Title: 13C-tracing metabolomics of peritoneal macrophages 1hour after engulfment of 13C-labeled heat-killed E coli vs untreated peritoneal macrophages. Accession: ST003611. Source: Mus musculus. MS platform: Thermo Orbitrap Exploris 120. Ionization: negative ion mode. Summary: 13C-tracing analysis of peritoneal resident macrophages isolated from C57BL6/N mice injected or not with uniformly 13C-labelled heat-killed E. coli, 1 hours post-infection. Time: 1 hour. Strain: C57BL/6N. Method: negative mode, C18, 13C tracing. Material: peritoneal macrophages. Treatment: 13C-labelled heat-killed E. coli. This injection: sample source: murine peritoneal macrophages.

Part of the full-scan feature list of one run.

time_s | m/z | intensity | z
222 | 863.565 | 1.0e6 | 1
222 | 215.092 | 1.0e6 | 1
222 | 117.019 | 9.8e5 | -
222 | 273.098 | 6.7e5 | 1
222 | 201.077 | 6.0e5 | -
222 | 794.547 | 3.8e5 | -
222 | 189.077 | 3.4e5 | -
222 | 699.497 | 3.3e5 | -
222 | 647.466 | 3.3e5 | -
222 | 732.482 | 2.6e5 | 1
222 | 231.124 | 2.4e5 | -
222 | 289.093 | 2.2e5 | -
222 | 289.129 | 2.2e5 | -
222 | 764.523 | 2.2e5 | -
222 | 287.150 | 2.1e5 | -
222 | 233.103 | 1.9e5 | -
222 | 701.513 | 1.9e5 | -
222 | 317.124 | 1.5e5 | -
222 | 132.030 | 1.4e5 | -
222 | 269.103 | 1.3e5 | -
222 | 720.498 | 1.2e5 | -
222 | 373.151 | 1.1e5 | -
222 | 275.150 | 1.1e5 | -
222 | 186.077 | 1.0e5 | -
222 | 371.171 | 9.8e4 | -
222 | 261.134 | 9.5e4 | -
223 | 812.545 | 1.0e6 | 1
223 | 766.539 | 9.1e5 | 1
223 | 219.087 | 6.0e5 | -
223 | 726.545 | 5.5e5 | -
223 | 115.040 | 4.4e5 | -
223 | 171.066 | 4.3e5 | -
223 | 273.134 | 4.1e5 | -
223 | 161.046 | 3.8e5 | -
223 | 75.009 | 3.6e5 | -
223 | 842.981 | 3.5e5 | 2
223 | 306.040 | 3.5e5 | -
223 | 103.004 | 3.2e5 | -
223 | 287.114 | 3.1e5 | -
223 | 217.108 | 3.0e5 | -
223 | 808.514 | 2.9e5 | -
223 | 73.029 | 2.7e5 | -
223 | 257.139 | 2.5e5 | -
223 | 116.035 | 2.5e5 | -
223 | 87.617 | 2.4e5 | -
223 | 776.559 | 2.3e5 | -
223 | 261.098 | 2.3e5 | -
223 | 758.498 | 2.2e5 | -
223 | 303.109 | 2.0e5 | -
223 | 155.071 | 1.9e5 | -
223 | 739.511 | 1.9e5 | -
223 | 829.973 | 1.7e5 | 2
223 | 154.966 | 1.7e5 | -
223 | 240.077 | 1.7e5 | -
223 | 231.051 | 1.6e5 | -
223 | 645.450 | 1.5e5 | -
223 | 714.508 | 1.5e5 | -
223 | 889.581 | 1.5e5 | -
223 | 389.296 | 1.4e5 | -
223 | 216.063 | 1.4e5 | -
223 | 784.514 | 1.4e5 | -
223 | 886.553 | 1.2e5 | -
223 | 373.187 | 1.1e5 | -
223 | 255.124 | 1.1e5 | -
223 | 82.505 | 1.1e5 | -
223 | 275.077 | 1.0e5 | -
223 | 686.513 | 1.0e5 | -
223 | 617.483 | 6.6e5 | 1
223 | 746.514 | 5.1e5 | -
223 | 185.082 | 4.6e5 | -
223 | 737.537 | 4.6e5 | 1
223 | 121.030 | 4.4e5 | -
223 | 449.295 | 4.1e5 | -
223 | 774.546 | 3.9e5 | -
223 | 572.482 | 3.6e5 | 1
223 | 698.513 | 3.5e5 | -
223 | 728.561 | 3.4e5 | -
223 | 425.186 | 3.4e5 | -
223 | 596.526 | 3.1e5 | 1
223 | 389.292 | 2.7e5 | -
223 | 389.326 | 2.2e5 | -
223 | 199.098 | 2.1e5 | -
223 | 315.145 | 2.1e5 | -
223 | 389.322 | 2.0e5 | -
223 | 317.161 | 2.0e5 | -
223 | 777.564 | 2.0e5 | -
223 | 436.283 | 2.0e5 | -
223 | 821.566 | 1.9e5 | -
223 | 347.135 | 1.8e5 | -
223 | 333.156 | 1.7e5 | -
223 | 373.054 | 1.7e5 | -
223 | 133.051 | 1.6e5 | -
223 | 331.176 | 1.6e5 | -
223 | 170.046 | 1.6e5 | -
223 | 359.171 | 1.6e5 | -
223 | 403.289 | 1.6e5 | -
223 | 247.119 | 1.5e5 | -
223 | 547.422 | 1.5e5 | -
223 | 245.139 | 1.5e5 | -
223 | 755.655 | 1.5e5 | -
223 | 347.171 | 1.5e5 | -
223 | 795.924 | 1.4e5 | -
223 | 357.156 | 1.4e5 | -
223 | 599.501 | 1.2e5 | -
223 | 462.299 | 1.2e5 | -
223 | 870.622 | 1.0e5 | -
223 | 792.576 | 9.7e5 | 1
223 | 351.203 | 9.5e5 | -
223 | 816.576 | 5.5e5 | 1
223 | 804.576 | 5.3e5 | 1
223 | 687.579 | 5.2e5 | 1
223 | 375.070 | 4.9e5 | -
223 | 871.691 | 4.7e5 | 1
223 | 778.560 | 3.3e5 | 1
223 | 866.593 | 3.2e5 | 1
223 | 842.592 | 2.9e5 | 1
223 | 399.114 | 2.8e5 | -
223 | 459.327 | 2.5e5 | -
223 | 113.061 | 2.0e5 | -
223 | 99.045 | 2.0e5 | -
223 | 331.140 | 1.9e5 | -
223 | 789.612 | 1.9e5 | -
223 | 765.913 | 1.8e5 | -
223 | 285.134 | 1.7e5 | -
223 | 500.279 | 1.7e5 | -
223 | 579.358 | 1.7e5 | -
223 | 315.181 | 1.7e5 | -
223 | 804.612 | 1.6e5 | 1
223 | 802.560 | 1.5e5 | -
223 | 84.621 | 1.5e5 | -
223 | 259.155 | 1.3e5 | -
223 | 892.608 | 1.3e5 | -
223 | 361.151 | 1.3e5 | -
223 | 339.093 | 1.2e5 | -
223 | 225.113 | 1.2e5 | -
223 | 857.675 | 1.1e5 | -
223 | 796.546 | 1.0e5 | -
224 | 747.566 | 6.7e5 | 1
224 | 299.099 | 4.7e5 | -
224 | 840.576 | 3.7e5 | 1
224 | 134.047 | 3.3e5 | -
224 | 160.936 | 2.4e5 | -
224 | 401.130 | 2.3e5 | -
224 | 830.592 | 2.0e5 | 1
224 | 285.083 | 1.8e5 | -
224 | 852.612 | 1.7e5 | -
224 | 301.166 | 1.5e5 | -
224 | 582.510 | 1.4e5 | -
224 | 211.098 | 9.0e4 | -
224 | 126.965 | 8.9e5 | -
224 | 173.082 | 6.8e5 | -
224 | 764.544 | 3.0e5 | 1
224 | 403.198 | 1.0e5 | -
224 | 187.098 | 8.6e5 | 1
224 | 341.109 | 1.9e5 | -
224 | 167.997 | 1.3e5 | -
224 | 776.542 | 1.2e5 | -
224 | 271.155 | 9.5e4 | -
224 | 377.086 | 2.2e5 | -
224 | 759.565 | 1.3e5 | -
224 | 578.346 | 1.3e5 | -
225 | 201.113 | 3.1e5 | -
225 | 343.995 | 1.8e5 | -
225 | 156.991 | 6.7e5 | -
225 | 203.092 | 5.7e5 | 1
225 | 146.966 | 3.9e5 | -
225 | 223.020 | 3.3e5 | -
225 | 305.023 | 2.5e5 | -
225 | 172.958 | 2.4e5 | -
225 | 230.028 | 1.9e5 | -
225 | 234.976 | 1.6e5 | -
225 | 174.002 | 1.5e5 | -
225 | 235.974 | 1.3e5 | -
225 | 291.008 | 1.2e5 | -
225 | 188.018 | 1.2e5 | -
225 | 142.975 | 1.1e5 | -
225 | 236.971 | 9.8e4 | -
225 | 154.947 | 9.5e4 | -
225 | 382.275 | 4.4e5 | -
225 | 157.087 | 2.6e5 | -
225 | 229.145 | 1.8e5 | -
225 | 173.118 | 1.6e5 | -
225 | 119.035 | 1.1e5 | -
225 | 601.323 | 1.0e5 | -
225 | 196.902 | 7.3e5 | -
225 | 199.897 | 2.8e5 | -
225 | 274.879 | 2.6e5 | -
225 | 243.160 | 2.5e5 | -
225 | 208.935 | 1.7e5 | -
225 | 272.883 | 1.5e5 | -
225 | 227.129 | 1.4e5 | -
225 | 187.134 | 1.1e5 | -
225 | 197.901 | 1.0e5 | -
225 | 122.072 | 9.9e4 | -
225 | 232.925 | 9.3e4 | -
226 | 185.118 | 3.0e5 | -
226 | 176.949 | 2.4e5 | -
226 | 242.176 | 2.3e5 | -
226 | 122.970 | 2.1e5 | -
226 | 257.176 | 1.5e5 | -
226 | 343.213 | 1.1e5 | -
226 | 103.004 | 3.0e5 | -
226 | 236.916 | 2.7e5 | -
226 | 165.019 | 2.1e5 | -
226 | 161.914 | 1.7e5 | -
226 | 290.903 | 1.6e5 | -
226 | 297.153 | 1.4e5 | -
226 | 199.134 | 1.2e5 | -
226 | 271.192 | 1.1e5 | -
226 | 238.912 | 2.9e5 | -
226 | 311.169 | 2.7e5 | 1
226 | 132.900 | 2.3e5 | -
226 | 96.976 | 2.2e5 | -
226 | 285.207 | 2.1e5 | -
226 | 180.941 | 1.4e5 | -
226 | 156.997 | 1.2e5 | -
226 | 301.907 | 1.1e5 | -
226 | 292.899 | 1.1e5 | -
226 | 265.148 | 1.1e5 | -
226 | 256.922 | 1.0e5 | -
226 | 215.165 | 9.7e4 | -
226 | 240.908 | 9.1e4 | -
226 | 98.972 | 6.8e5 | -
226 | 213.150 | 5.7e5 | 1
226 | 135.895 | 5.0e5 | -
226 | 356.848 | 1.8e5 | 1
226 | 354.852 | 1.5e5 | -
227 | 278.870 | 2.4e5 | -
227 | 178.945 | 1.7e5 | -
227 | 352.856 | 1.3e5 | 1
227 | 313.239 | 1.1e5 | -
227 | 227.165 | 1.0e5 | -
228 | 157.123 | 7.8e5 | 1
228 | 325.184 | 1.3e5 | 1
228 | 327.254 | 1.2e5 | -
228 | 88.988 | 3.1e5 | -
228 | 582.378 | 2.2e5 | 1
228 | 237.871 | 9.7e4 | -
228 | 315.254 | 1.7e5 | -
228 | 171.139 | 5.1e5 | 1
228 | 255.197 | 1.7e5 | -
229 | 763.561 | 1.1e5 | -
229 | 137.892 | 2.1e5 | -
229 | 271.228 | 9.2e4 | -
229 | 176.895 | 1.1e5 | -
230 | 185.155 | 1.9e5 | -
230 | 195.906 | 9.9e5 | 1
230 | 272.883 | 7.1e5 | -
231 | 94.981 | 4.2e5 | -
231 | 106.041 | 1.5e5 | -
231 | 178.973 | 9.7e4 | -
232 | 136.892 | 9.7e5 | -
232 | 192.911 | 3.3e5 | -
232 | 199.170 | 1.9e5 | 1
233 | 273.883 | 1.5e5 | -
233 | 114.934 | 3.9e5 | -
234 | 136.892 | 8.9e5 | -
234 | 96.970 | 7.7e5 | -
234 | 78.959 | 1.7e5 | -
234 | 196.895 | 3.1e5 | -
236 | 295.831 | 2.2e5 | -
236 | 136.892 | 6.5e5 | -
237 | 78.919 | 6.9e5 | -
237 | 217.854 | 2.9e5 | -
237 | 294.831 | 8.2e5 | -
237 | 218.844 | 4.0e5 | -
237 | 88.988 | 2.6e5 | -
238 | 236.887 | 1.2e5 | -
238 | 219.851 | 1.9e5 | -
239 | 214.859 | 1.4e5 | -
239 | 340.796 | 1.0e5 | -
239 | 141.017 | 8.7e5 | -
240 | 256.846 | 2.6e5 | -
241 | 141.017 | 9.8e5 | -
241 | 126.965 | 7.9e5 | -
241 | 156.921 | 1.2e5 | -
242 | 195.906 | 6.2e5 | -
243 | 134.895 | 9.7e5 | -
243 | 78.919 | 6.3e5 | -
243 | 96.970 | 5.5e5 | -
243 | 136.892 | 3.6e5 | -
243 | 78.919 | 6.4e5 | -
243 | 220.914 | 1.5e5 | -
245 | 352.946 | 1.1e5 | -
245 | 78.919 | 6.4e5 | -
245 | 127.001 | 4.1e5 | -
245 | 94.981 | 3.5e5 | -
245 | 286.974 | 1.6e5 | -
245 | 270.942 | 1.2e5 | -
246 | 246.981 | 2.5e5 | -
246 | 78.919 | 6.1e5 | -
246 | 127.001 | 4.5e5 | -
247 | 89.024 | 2.5e5 | 1
248 | 78.919 | 5.9e5 | -
249 | 195.906 | 5.6e5 | -
250 | 118.918 | 7.7e5 | -
250 | 126.965 | 7.8e5 | -
250 | 106.041 | 1.8e5 | -
251 | 109.041 | 1.1e5 | -
251 | 118.918 | 6.7e5 | -
252 | 78.919 | 6.3e5 | -
252 | 195.906 | 5.5e5 | -
252 | 120.032 | 2.3e5 | -
252 | 83.025 | 6.5e5 | -
253 | 78.919 | 6.2e5 | -
254 | 94.981 | 3.4e5 | -
255 | 120.032 | 2.1e5 | -
255 | 78.919 | 6.2e5 | -
255 | 195.906 | 5.8e5 | -
255 | 114.934 | 2.2e5 | -
256 | 109.041 | 1.4e5 | -
258 | 120.032 | 2.0e5 | -
259 | 78.919 | 6.4e5 | -
261 | 83.025 | 7.1e5 | -
261 | 68.014 | 2.1e5 | -
262 | 126.965 | 7.7e5 | -
263 | 83.025 | 6.8e5 | -
263 | 114.934 | 2.0e5 | -
263 | 78.919 | 6.2e5 | -
265 | 120.032 | 2.4e5 | -
266 | 97.041 | 1.2e5 | -
266 | 109.041 | 1.1e5 | -
266 | 126.965 | 7.6e5 | -
269 | 126.965 | 7.3e5 | -
269 | 129.056 | 1.7e5 | -
270 | 78.919 | 6.4e5 | -
271 | 83.025 | 6.4e5 | -
271 | 98.025 | 1.6e5 | -
271 | 109.041 | 1.1e5 | -
271 | 78.919 | 6.0e5 | -
272 | 129.056 | 1.6e5 | -
272 | 114.934 | 1.8e5 | -
272 | 126.905 | 1.4e5 | -
273 | 83.025 | 6.2e5 | -
274 | 74.025 | 1.3e5 | -
274 | 126.905 | 1.6e5 | -
275 | 127.001 | 3.0e5 | -
276 | 78.919 | 6.2e5 | -
276 | 126.965 | 7.8e5 | -
276 | 134.895 | 4.9e5 | -
277 | 83.025 | 6.0e5 | -
278 | 121.030 | 9.5e4 | -
278 | 98.025 | 1.5e5 | 1
279 | 68.014 | 2.0e5 | -
280 | 96.960 | 1.2e5 | -
280 | 98.025 | 1.7e5 | -
280 | 83.025 | 6.1e5 | -
281 | 126.965 | 7.5e5 | -
282 | 75.009 | 1.4e5 | -
282 | 109.041 | 9.7e4 | -
283 | 129.056 | 1.6e5 | -
283 | 78.919 | 6.4e5 | -
283 | 157.123 | 1.8e5 | -
284 | 98.025 | 1.8e5 | -
284 | 127.001 | 2.6e5 | -
285 | 83.025 | 5.6e5 | -
286 | 127.001 | 2.9e5 | -
286 | 120.032 | 2.4e5 | -
286 | 126.965 | 7.4e5 | -
286 | 157.123 | 1.8e5 | -
287 | 114.934 | 1.7e5 | -
288 | 127.001 | 2.8e5 | -
290 | 83.025 | 5.2e5 | -
291 | 126.965 | 7.7e5 | -
291 | 157.123 | 1.8e5 | -
291 | 129.056 | 1.7e5 | -
292 | 126.905 | 1.6e5 | -
292 | 83.025 | 5.3e5 | -
292 | 68.014 | 1.8e5 | -
292 | 98.025 | 1.7e5 | -
292 | 75.009 | 1.3e5 | -
293 | 126.965 | 7.1e5 | -
293 | 126.905 | 1.7e5 | -
293 | 74.025 | 1.2e5 | -
294 | 134.895 | 3.3e5 | -
295 | 126.965 | 7.5e5 | -
295 | 83.025 | 5.1e5 | -
297 | 126.905 | 1.6e5 | -
298 | 83.025 | 5.5e5 | -
